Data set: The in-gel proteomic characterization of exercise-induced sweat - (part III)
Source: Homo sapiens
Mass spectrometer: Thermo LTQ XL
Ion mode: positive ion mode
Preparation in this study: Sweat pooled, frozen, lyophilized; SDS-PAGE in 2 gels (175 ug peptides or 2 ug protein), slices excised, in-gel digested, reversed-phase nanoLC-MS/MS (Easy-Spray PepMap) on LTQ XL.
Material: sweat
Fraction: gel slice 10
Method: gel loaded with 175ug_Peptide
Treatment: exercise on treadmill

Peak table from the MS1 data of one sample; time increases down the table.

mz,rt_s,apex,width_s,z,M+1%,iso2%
446.888,802,2.0e4,124,-,-,-
702.803,843,1.2e4,61,-,-,-
430.853,868,1.6e4,116,-,-,-
566.828,892,1.6e4,176,-,-,-
675.298,942,1.0e4,72,-,-,-
545.340,953,2.3e4,94,1,30,-
523.358,963,2.7e4,94,1,34,-
501.376,964,2.2e4,99,-,-,-
688.399,985,9.8e3,99,-,-,-
710.381,988,1.0e4,83,-,-,-
725.395,1033,1.0e4,100,-,-,-
594.370,1034,3.9e4,132,1,30,-
616.352,1041,2.1e4,130,-,-,-
573.392,1049,2.5e4,115,-,-,-
768.412,1057,9.8e3,123,-,-,-
572.388,1063,9.6e4,128,-,-,-
626.250,1069,1.4e4,106,1,41,-
773.426,1078,2.0e4,119,-,-,-
598.251,1078,1.0e4,114,-,-,-
560.304,1087,6.0e4,121,1,24,-
620.233,1087,2.1e4,137,1,36,-
730.466,1087,1.5e4,159,-,-,-
751.444,1095,3.9e4,157,1,37,-
582.286,1095,3.3e4,121,1,28,-
767.409,1104,2.2e4,146,-,-,-
604.268,1104,1.4e4,106,1,28,-
575.259,1104,1.2e4,174,-,-,-
520.285,1104,1.1e4,136,-,-,-
689.252,1113,2.5e4,174,-,-,-
381.211,1113,1.3e4,177,-,-,-
581.276,1113,1.2e4,161,-,-,-
519.301,1113,1.0e4,165,-,-,-
537.312,1122,1.7e5,189,-,-,-
729.462,1122,4.6e4,150,-,-,-
591.232,1131,1.5e4,171,-,-,-
438.250,1139,1.0e4,209,-,-,-
627.208,1139,9.9e3,218,-,-,-
553.277,1148,4.6e4,192,1,27,-
477.280,1148,1.8e4,168,-,-,-
667.270,1148,1.6e4,180,1,29,-
